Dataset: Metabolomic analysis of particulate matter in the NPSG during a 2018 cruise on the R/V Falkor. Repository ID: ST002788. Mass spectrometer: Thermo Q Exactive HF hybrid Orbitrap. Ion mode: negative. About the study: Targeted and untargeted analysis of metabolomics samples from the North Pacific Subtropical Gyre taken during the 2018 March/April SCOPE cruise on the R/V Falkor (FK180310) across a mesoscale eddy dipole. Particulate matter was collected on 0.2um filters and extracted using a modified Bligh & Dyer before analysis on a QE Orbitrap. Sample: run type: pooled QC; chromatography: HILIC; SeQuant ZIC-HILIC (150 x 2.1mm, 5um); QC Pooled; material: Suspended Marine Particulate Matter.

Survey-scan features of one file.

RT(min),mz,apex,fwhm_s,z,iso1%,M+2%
7.67,105.045,6.4e5,5,-,-,-
7.67,82.029,6.4e5,5,-,-,-
7.67,148.051,6.2e5,6,-,-,-
7.67,92.024,6.0e5,6,-,-,-
7.69,60.967,6.4e5,5,-,-,-
7.73,61.001,9.6e5,8,-,-,-
7.73,205.071,5.9e5,69,-,-,-
7.76,83.024,9.7e5,12,-,-,-
7.82,60.983,9.9e5,15,-,-,-
7.87,145.051,6.0e5,6,-,-,-
7.88,61.017,6.1e5,8,-,-,-
7.93,61.000,1.2e6,34,-,-,-
7.95,60.870,6.5e5,10,-,-,-
8.01,169.849,6.4e5,40,-,-,-
8.14,262.739,2.5e6,12,1,14,103
8.14,260.741,8.6e5,12,-,-,-
8.16,78.918,4.1e7,38,-,-,-
8.16,142.916,5.5e6,41,-,-,-
8.16,303.681,1.6e6,46,-,-,-
8.16,301.683,1.4e6,44,-,-,-
8.16,266.734,1.1e6,12,-,-,-
8.16,222.764,6.6e5,28,-,-,-
8.17,305.679,9.0e5,44,-,-,-
8.19,107.035,1.5e6,4,-,-,-
8.19,145.051,7.3e5,4,-,-,-
8.19,61.115,6.6e5,19,-,-,-
8.19,60.870,6.4e5,5,-,-,-
8.21,80.916,5.0e7,38,-,-,-
8.21,61.996,9.4e5,530,-,-,-
8.22,140.918,5.1e6,42,-,-,-
8.22,182.824,2.6e6,40,-,-,-
8.22,180.826,1.4e6,39,-,-,-
8.22,184.822,1.4e6,38,-,-,-
8.22,392.820,6.8e5,36,-,-,-
8.25,106.040,4.8e6,5,-,-,-
8.25,61.017,7.1e5,6,-,-,-
8.27,83.024,1.4e6,5,-,-,-
8.27,91.029,8.9e5,5,-,-,-
8.28,60.870,6.3e5,8,-,-,-
8.31,60.983,1.2e6,34,-,-,-
8.37,90.970,7.9e5,107,-,-,-
8.40,132.983,9.3e5,91,-,-,-
8.42,60.967,7.5e5,27,-,-,-
8.48,106.040,6.5e6,7,-,-,-
8.48,91.029,1.0e6,7,-,-,-
8.48,82.040,6.4e5,5,-,-,-
8.48,65.013,6.4e5,4,-,-,-
8.48,92.024,5.9e5,9,-,-,-
8.48,68.013,5.7e5,6,-,-,-
8.50,60.983,1.0e6,8,-,-,-
8.53,107.035,1.7e6,10,-,-,-
8.53,145.051,8.4e5,9,-,-,-
8.54,74.993,4.5e6,112,-,-,-
8.54,76.990,7.2e5,72,-,-,-
8.59,75.993,6.2e5,91,-,-,-
8.66,109.040,1.4e6,4,-,-,-
8.66,132.056,9.5e5,8,-,-,-
8.80,61.001,1.0e6,11,-,-,-
8.88,83.024,9.5e5,9,-,-,-
8.92,60.983,8.0e5,13,-,-,-
9.00,132.867,1.2e6,27,-,-,-
9.02,134.864,8.2e5,54,-,-,-
9.05,174.839,2.3e6,20,-,-,-
9.06,172.841,1.6e6,18,1,13,-
9.06,110.925,1.5e6,9,-,-,-
9.06,129.892,1.5e6,6,-,-,-
9.06,176.836,1.3e6,20,1,13,-
9.11,131.889,1.8e6,8,-,-,-
9.20,61.987,1.6e6,12,-,-,-
9.20,92.959,1.5e6,49,-,-,-
9.20,224.812,1.1e6,20,-,-,-
9.20,226.809,8.5e5,21,-,-,-
9.20,60.983,5.9e5,12,-,-,-
9.23,94.956,6.2e5,51,-,-,-
9.33,61.987,2.7e6,7,-,-,-
9.34,129.892,3.2e6,17,-,-,-
9.43,132.867,8.2e5,23,-,-,-
9.45,94.924,7.9e5,25,-,-,-
9.57,94.924,7.9e5,4,-,-,-
9.72,94.924,9.0e5,33,-,-,-
9.82,70.945,1.8e6,25,-,-,-
9.82,72.942,1.5e6,25,-,-,-
9.82,92.927,1.4e6,49,-,-,-
9.88,146.866,7.7e5,40,-,-,-
9.88,144.869,7.5e5,41,-,-,-
9.96,61.987,1.0e7,43,-,-,-
9.97,110.925,4.2e6,58,1,13,82
9.99,130.888,3.9e7,59,1,11,41
9.99,128.891,3.5e7,58,1,13,-
9.99,134.883,2.9e6,58,1,6,-
9.99,114.919,8.0e5,57,-,-,-
10.02,96.969,7.6e6,65,-,-,-
10.07,155.910,9.6e5,65,1,16,-
10.08,98.966,3.1e6,60,1,1,-
10.11,228.806,9.2e5,6,1,19,29
10.11,157.907,7.9e5,63,-,-,-
10.11,188.879,6.3e5,12,1,24,46
10.13,224.812,2.6e6,6,1,24,81
10.13,92.959,2.2e6,15,1,13,40
10.13,222.815,1.3e6,6,1,25,-
